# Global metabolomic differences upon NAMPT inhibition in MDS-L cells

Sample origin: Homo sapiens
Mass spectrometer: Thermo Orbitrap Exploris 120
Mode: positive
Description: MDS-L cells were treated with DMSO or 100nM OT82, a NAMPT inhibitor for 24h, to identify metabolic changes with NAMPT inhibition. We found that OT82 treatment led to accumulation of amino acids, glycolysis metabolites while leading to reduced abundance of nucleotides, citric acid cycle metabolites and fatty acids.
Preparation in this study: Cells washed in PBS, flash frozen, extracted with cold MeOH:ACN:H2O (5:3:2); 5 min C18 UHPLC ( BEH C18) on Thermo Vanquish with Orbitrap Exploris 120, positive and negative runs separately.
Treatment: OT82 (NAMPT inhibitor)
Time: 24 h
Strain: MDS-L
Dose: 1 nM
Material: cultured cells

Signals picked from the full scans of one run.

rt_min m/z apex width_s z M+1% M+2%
0.69 828.256 2.8e5 1 - - -
0.69 234.025 2.8e5 1 - - -
0.69 158.154 2.8e5 3 - - -
0.69 200.907 2.7e5 7 - - -
0.69 316.212 2.6e5 1 - - -
0.69 334.730 2.6e5 1 - - -
0.69 152.071 2.5e5 1 - - -
0.69 166.934 2.2e5 5 - - -
0.69 494.742 2.2e5 5 - - -
0.69 242.001 2.1e5 1 - - -
0.69 168.065 1.9e5 1 - - -
0.69 205.097 1.9e5 1 - - -
0.69 418.777 1.5e5 6 - - -
0.69 134.045 1.2e5 2 - - -
0.69 167.079 4.9e5 1 - - -
0.69 242.100 4.5e5 1 - - -
0.69 358.821 4.5e5 4 - - -
0.69 480.747 4.2e5 6 - - -
0.69 231.084 4.0e5 1 - - -
0.69 422.788 3.6e5 5 - - -
0.69 203.008 3.0e5 1 - - -
0.69 275.110 2.6e5 1 - - -
0.69 416.780 2.5e5 4 - - -
0.69 182.902 2.4e5 5 - - -
0.69 306.871 2.1e5 3 - - -
0.69 232.917 1.9e5 2 - - -
0.69 129.053 1.8e5 1 - - -
0.69 476.736 1.7e5 4 - - -
0.69 380.821 1.6e5 4 - - -
0.69 496.721 1.4e5 5 - - -
0.69 638.679 1.4e5 4 - - -
0.69 135.003 1.3e5 1 - - -
0.69 542.700 1.3e5 5 - - -
0.69 82.537 1.3e5 3 - - -
0.69 144.066 1.2e5 6 - - -
0.69 227.089 1.2e5 1 - - -
0.70 482.744 3.7e5 7 - - -
0.70 300.863 3.7e5 3 - - -
0.70 364.829 3.5e5 3 - - -
0.70 124.938 3.0e5 5 - - -
